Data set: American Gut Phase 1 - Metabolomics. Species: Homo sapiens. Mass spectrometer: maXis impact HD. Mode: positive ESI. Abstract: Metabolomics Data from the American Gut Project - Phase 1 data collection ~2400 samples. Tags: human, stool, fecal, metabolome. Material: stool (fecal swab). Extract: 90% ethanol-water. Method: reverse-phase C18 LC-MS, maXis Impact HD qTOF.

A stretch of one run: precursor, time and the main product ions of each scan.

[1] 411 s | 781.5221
#1 779.5147 <100>
#2 781.5211 <10>

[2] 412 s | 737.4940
#1 735.4884 <100>
#2 737.4950 <11>

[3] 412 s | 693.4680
#1 691.4619 <100>
#2 693.4677 <10>

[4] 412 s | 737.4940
#1 735.4877 <100>
#2 737.4943 <11>

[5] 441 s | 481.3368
#1 283.2622 <100>
#2 284.2681 <20>
#3 133.0836 <17>
#4 177.1133 <14>
#5 89.0592 <11>
#6 479.3330 <11>
#7 87.0434 <4>
#8 285.2774 <3>

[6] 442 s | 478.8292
#1 283.2629 <100>
#2 133.0849 <18>
#3 89.0585 <16>
#4 284.2672 <12>
#5 177.1133 <7>
#6 239.2372 <4>
#7 221.1373 <4>
#8 109.1009 <4>
#9 120.0803 <3>

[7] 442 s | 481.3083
#1 481.3065 <100>
#2 283.2621 <74>
#3 133.0847 <13>
#4 284.2642 <13>
#5 177.1108 <9>
#6 89.0585 <9>
#7 221.1344 <3>
#8 124.0782 <3>
#9 239.2347 <2>

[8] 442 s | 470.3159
#1 283.2616 <100>
#2 284.2665 <20>
#3 470.3192 <10>
#4 95.0840 <8>
#5 166.0881 <5>
#6 329.2295 <5>
#7 285.2700 <4>
#8 87.0428 <4>
#9 97.1009 <4>
#10 210.1167 <4>

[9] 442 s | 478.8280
#1 283.2619 <100>
#2 89.0595 <21>
#3 284.2657 <14>
#4 133.0852 <12>
#5 177.1122 <9>
#6 239.2375 <4>
#7 265.1623 <3>
#8 210.1145 <3>

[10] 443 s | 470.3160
#1 283.2613 <100>
#2 284.2639 <16>
#3 133.0862 <10>
#4 89.0575 <7>
#5 470.3129 <6>
#6 239.2343 <5>
#7 166.0899 <5>
#8 188.1073 <4>
#9 95.0849 <4>
#10 123.1140 <3>

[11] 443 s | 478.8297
#1 283.2618 <100>
#2 284.2654 <14>
#3 89.0578 <12>
#4 144.0750 <5>
#5 239.2347 <5>
#6 133.0833 <4>
#7 177.1132 <4>

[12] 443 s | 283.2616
#1 283.2638 <100>
#2 220.2118 <10>
#3 242.1371 <9>
#4 105.0645 <9>
#5 109.1010 <8>
#6 87.0445 <8>
#7 280.9029 <8>
#8 245.2234 <7>
#9 83.0858 <7>
#10 163.1408 <7>

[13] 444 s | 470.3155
#1 283.2628 <100>
#2 284.2646 <28>
#3 470.3105 <10>
#4 89.0586 <10>
#5 188.0718 <10>
#6 239.2375 <9>
#7 133.0842 <7>
#8 467.2962 <6>
#9 205.0956 <4>
#10 289.1745 <4>

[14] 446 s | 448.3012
#1 283.2649 <100>
#2 284.2685 <32>
#3 255.2342 <31>
#4 133.0836 <19>
#5 285.2708 <18>
#6 89.0590 <18>
#7 445.2742 <16>
#8 293.2863 <14>
#9 405.2770 <14>
#10 171.1357 <11>

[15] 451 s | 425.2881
#1 425.2891 <100>
#2 177.1162 <10>
#3 109.0990 <7>
#4 304.2045 <5>
#5 165.0894 <5>
#6 309.2935 <5>
#7 287.2639 <4>
#8 204.1110 <4>
#9 85.0280 <4>
#10 127.0143 <4>

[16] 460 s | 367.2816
#1 367.2832 <100>
#2 348.1705 <11>
#3 81.0693 <10>
#4 137.1053 <10>
#5 172.0866 <8>
#6 235.2427 <8>
#7 365.2895 <8>
#8 104.0680 <7>
#9 257.2297 <6>
#10 135.1187 <6>

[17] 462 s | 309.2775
#1 309.2793 <100>
#2 140.9564 <13>
#3 123.1260 <10>
#4 125.0909 <9>
#5 84.0857 <8>
#6 261.2343 <7>
#7 199.1742 <7>
#8 220.8901 <7>
#9 83.0456 <6>
#10 275.9465 <6>

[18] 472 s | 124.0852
#1 124.0856 <100>
#2 83.0614 <11>
#3 82.0652 <4>

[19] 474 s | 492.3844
#1 311.2942 <100>
#2 312.2987 <19>
#3 89.0588 <19>
#4 133.0848 <17>
#5 171.1367 <14>
#6 297.2785 <7>
#7 177.1107 <6>
#8 199.1243 <5>
#9 199.1656 <5>
#10 227.1962 <4>

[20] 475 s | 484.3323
#1 311.2941 <100>
#2 312.2968 <20>
#3 227.2015 <7>
#4 89.0576 <7>
#5 133.0863 <7>
#6 166.0873 <5>
#7 177.1077 <5>
#8 221.1388 <5>
#9 482.3677 <5>
#10 421.2379 <5>

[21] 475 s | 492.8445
#1 311.2943 <100>
#2 133.0844 <22>
#3 89.0589 <21>
#4 312.2980 <20>
#5 297.2787 <7>
#6 171.1361 <5>
#7 87.0436 <5>
#8 177.1107 <5>
#9 267.2632 <4>
#10 227.1967 <3>

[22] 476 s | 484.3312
#1 311.2939 <100>
#2 312.2959 <26>
#3 166.0887 <6>
#4 89.0595 <6>
#5 133.0845 <6>
#6 177.1075 <5>
#7 267.2647 <4>
#8 481.3451 <3>
#9 313.2954 <3>

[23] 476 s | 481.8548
#1 311.2938 <100>
#2 312.3004 <21>
#3 89.0587 <12>
#4 133.0837 <10>
#5 480.3046 <5>
#6 85.0999 <4>
#7 247.2318 <4>
#8 313.2989 <3>

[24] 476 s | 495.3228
#1 495.3226 <100>
#2 311.2932 <59>
#3 312.2949 <15>
#4 133.0845 <15>
#5 89.0595 <13>
#6 177.1110 <9>
#7 221.1391 <4>
#8 313.3024 <2>
#9 85.0991 <2>

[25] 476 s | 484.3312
#1 311.2935 <100>
#2 312.2955 <21>
#3 267.2690 <9>
#4 133.0840 <8>
#5 89.0589 <7>
#6 481.3464 <3>
#7 351.7008 <3>

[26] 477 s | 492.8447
#1 311.2946 <100>
#2 312.2995 <18>
#3 89.0591 <15>
#4 133.0842 <14>
#5 199.1272 <8>
#6 267.2668 <7>
#7 177.1115 <5>
#8 313.3003 <5>
#9 221.1394 <4>
#10 95.0851 <3>

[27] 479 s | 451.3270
#1 311.2937 <100>
#2 133.0844 <48>
#3 312.2961 <30>
#4 89.0573 <26>
#5 177.1098 <17>
#6 87.0471 <12>
#7 448.7947 <5>
#8 95.0845 <5>
#9 313.3017 <5>
#10 90.0660 <5>

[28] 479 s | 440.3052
#1 311.2947 <100>
#2 123.1178 <26>
#3 95.0880 <20>
#4 97.1031 <18>
#5 323.6850 <18>
#6 312.2957 <17>
#7 267.2732 <17>
#8 189.0545 <14>
#9 83.0835 <14>
#10 395.3003 <14>

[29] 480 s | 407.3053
#1 311.2920 <100>
#2 155.0083 <29>
#3 312.3000 <19>
#4 133.0848 <17>
#5 177.1099 <16>
#6 89.0580 <13>
#7 267.2689 <12>
#8 98.9837 <8>
#9 355.3277 <8>
#10 221.1378 <7>

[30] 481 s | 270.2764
#1 270.2777 <100>
#2 210.1844 <8>
#3 151.1472 <6>

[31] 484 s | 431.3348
#1 311.2936 <100>
#2 312.2969 <26>
#3 120.0793 <14>
#4 166.0848 <9>
#5 313.2992 <6>
#6 283.2549 <3>
#7 270.3167 <3>
#8 97.1035 <3>
#9 268.2701 <3>

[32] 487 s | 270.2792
#1 270.2788 <100>
#2 177.1284 <4>

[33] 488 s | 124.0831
#1 124.0856 <100>
#2 83.0612 <14>
#3 84.6564 <5>

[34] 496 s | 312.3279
#1 312.3265 <100>
#2 93.0676 <8>
#3 271.2854 <8>
#4 275.2709 <8>
#5 270.0802 <7>
#6 123.1134 <7>
#7 295.3142 <7>
#8 131.0833 <6>
#9 168.8664 <6>
#10 303.2544 <6>

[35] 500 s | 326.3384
#1 326.3404 <100>
#2 104.1096 <10>
#3 165.1651 <10>
#4 174.9948 <8>
#5 93.0677 <8>
#6 182.0748 <8>
#7 267.1758 <8>
#8 324.3054 <8>
#9 238.1005 <7>
#10 269.1352 <7>

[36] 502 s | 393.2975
#1 393.2932 <100>
#2 109.0986 <18>
#3 149.0237 <11>
#4 83.0888 <10>
#5 107.0872 <8>
#6 159.1272 <6>
#7 204.1822 <6>
#8 159.1096 <5>
#9 188.1424 <5>
#10 259.2357 <5>

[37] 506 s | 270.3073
#1 85.1007 <100>
#2 151.1482 <51>
#3 99.1258 <43>
#4 218.8707 <35>
#5 158.9583 <31>
#6 217.1575 <27>
#7 97.0994 <26>

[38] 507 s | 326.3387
#1 326.3392 <100>
#2 284.2934 <100>
#3 285.2996 <40>
#4 311.1897 <10>
#5 131.0886 <9>
#6 89.0596 <7>
#7 159.1174 <6>
#8 222.9296 <6>
#9 213.1704 <6>
#10 124.0730 <6>

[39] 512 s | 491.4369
#1 89.0579 <100>
#2 311.2932 <91>
#3 239.1486 <52>
#4 133.0834 <49>
#5 155.0089 <24>
#6 341.3470 <19>
#7 99.0806 <17>
#8 130.0910 <17>
#9 488.4459 <16>
#10 312.3056 <15>

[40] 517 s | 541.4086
#1 541.4081 <100>
#2 283.2780 <17>
#3 87.0448 <9>
#4 538.5379 <6>
#5 311.2805 <6>
#6 283.2273 <6>
#7 417.1140 <6>
#8 282.2784 <5>
#9 256.2558 <4>
#10 291.0901 <4>

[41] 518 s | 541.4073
#1 541.4090 <100>
#2 87.0424 <14>
#3 215.1273 <10>
#4 283.2734 <10>
#5 539.3961 <8>
#6 312.2981 <6>
#7 199.1305 <5>
#8 117.0898 <4>
#9 81.0270 <4>
#10 425.3061 <4>

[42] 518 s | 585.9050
#1 227.2006 <100>
#2 585.9121 <16>
#3 228.2029 <15>
#4 199.1671 <12>
#5 255.2280 <8>
#6 310.2812 <7>
#7 109.0978 <6>
#8 582.9168 <5>
#9 583.9264 <5>
#10 309.2768 <5>

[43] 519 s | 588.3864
#1 588.3842 <100>
#2 227.2009 <47>
#3 585.9131 <14>
#4 228.2052 <13>
#5 586.4060 <11>
#6 311.2940 <6>
#7 184.0701 <5>
#8 109.0994 <4>
#9 279.1916 <4>
#10 255.2390 <3>

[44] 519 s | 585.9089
#1 227.2002 <100>
#2 585.9022 <29>
#3 228.2041 <19>
#4 583.4283 <8>
#5 171.1352 <6>
#6 117.0907 <5>
#7 163.1478 <5>
#8 124.0805 <4>
#9 310.2838 <4>
#10 123.1157 <4>

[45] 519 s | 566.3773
#1 227.1983 <100>
#2 566.3730 <96>
#3 311.2889 <16>
#4 563.8983 <14>
#5 564.3881 <13>
#6 228.2033 <12>
#7 310.3090 <11>
#8 282.2763 <8>
#9 133.0873 <8>
#10 104.1068 <7>

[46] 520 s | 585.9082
#1 227.2005 <100>
#2 585.9052 <29>
#3 228.2015 <16>
#4 255.2287 <9>
#5 199.1684 <9>
#6 117.0919 <8>
#7 183.1715 <7>
#8 283.2664 <7>
#9 583.4109 <6>
#10 229.2014 <6>

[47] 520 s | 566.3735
#1 566.3726 <100>
#2 227.2007 <53>
#3 282.2808 <10>
#4 228.2034 <8>
#5 104.1093 <7>
#6 311.2898 <7>
#7 564.4536 <5>
#8 255.2297 <4>
#9 86.0958 <4>
#10 133.0848 <3>

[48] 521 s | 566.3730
#1 566.3730 <100>
#2 227.2001 <40>
#3 228.2030 <9>
#4 564.3920 <6>
#5 310.3124 <6>
#6 563.8940 <5>
#7 255.2294 <5>
#8 282.2768 <4>
#9 563.3704 <3>
#10 279.1837 <3>

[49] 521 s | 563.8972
#1 227.1995 <100>
#2 228.2046 <12>
#3 561.3172 <12>
#4 282.2785 <10>
#5 310.3187 <7>
#6 311.2853 <7>
#7 117.0822 <5>
#8 283.2627 <5>
#9 301.2015 <5>
#10 184.0754 <4>

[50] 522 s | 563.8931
#1 227.2003 <100>
#2 561.3275 <49>
#3 563.8878 <32>
#4 310.3124 <26>
#5 228.2018 <26>
#6 282.2776 <23>
#7 255.2355 <15>
#8 117.0898 <11>
#9 562.3202 <10>
#10 327.3401 <9>

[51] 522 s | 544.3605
#1 227.1999 <100>
#2 544.3565 <74>
#3 228.2008 <11>
#4 255.2312 <9>
#5 541.3954 <7>
#6 199.1660 <7>
#7 133.0832 <6>
#8 183.1754 <6>
#9 311.2930 <6>
#10 97.1056 <5>

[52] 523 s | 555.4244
#1 555.4248 <100>
#2 227.1988 <26>
#3 552.4108 <4>
#4 95.0833 <3>
#5 250.1335 <2>
#6 312.2399 <2>
#7 341.3344 <2>
#8 240.2730 <2>
#9 327.2025 <2>
#10 536.4958 <2>

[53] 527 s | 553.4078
#1 553.4083 <100>
#2 227.2013 <2>
#3 550.4232 <2>
#4 311.2988 <1>
#5 550.4537 <1>
#6 133.0879 <1>
#7 551.3648 <1>
#8 228.2071 <1>
#9 282.2773 <1>
#10 87.0443 <1>

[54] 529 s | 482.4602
#1 264.2657 <100>
#2 464.4506 <44>
#3 265.2737 <25>
#4 236.2330 <18>
#5 480.5403 <12>
#6 252.2645 <9>
#7 118.0872 <9>
#8 282.2788 <9>
#9 465.4469 <8>
#10 337.2172 <8>

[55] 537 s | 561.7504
#1 282.2802 <100>
#2 310.3092 <70>
#3 559.3825 <23>
#4 281.2943 <20>
#5 309.3267 <12>
#6 515.3242 <7>
#7 311.3116 <7>
#8 327.3310 <7>
#9 559.4842 <7>
#10 283.2737 <6>

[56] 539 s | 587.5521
#1 587.5516 <100>
#2 585.4720 <37>
#3 171.0896 <16>
#4 311.2941 <16>
#5 262.2515 <15>
#6 551.5181 <13>
#7 584.4692 <13>
#8 568.5317 <13>
#9 87.0464 <12>
#10 292.2303 <11>

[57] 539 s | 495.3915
#1 98.9834 <100>
#2 435.3599 <32>
#3 267.1724 <17>
#4 457.3469 <15>
#5 491.1346 <11>
#6 117.0012 <11>
#7 151.0710 <11>
#8 385.9510 <10>
#9 215.1643 <9>
#10 282.2794 <8>

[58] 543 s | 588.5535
#1 588.5496 <100>
#2 104.1033 <80>
#3 585.4686 <68>
#4 586.0388 <44>
#5 184.0715 <39>
#6 171.1372 <38>
#7 212.9811 <36>
#8 563.5890 <36>
#9 190.1641 <35>
#10 217.0998 <35>

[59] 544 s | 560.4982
#1 282.2796 <100>
#2 310.3098 <60>
#3 262.2507 <35>
#4 309.3252 <24>
#5 542.4819 <24>
#6 280.2650 <17>
#7 263.2570 <16>
#8 124.0852 <16>
#9 115.0758 <11>
#10 250.2565 <10>

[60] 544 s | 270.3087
#1 270.3118 <100>
#2 228.2354 <6>
#3 268.3306 <5>
#4 227.1420 <5>
#5 254.0479 <4>
#6 268.7324 <4>
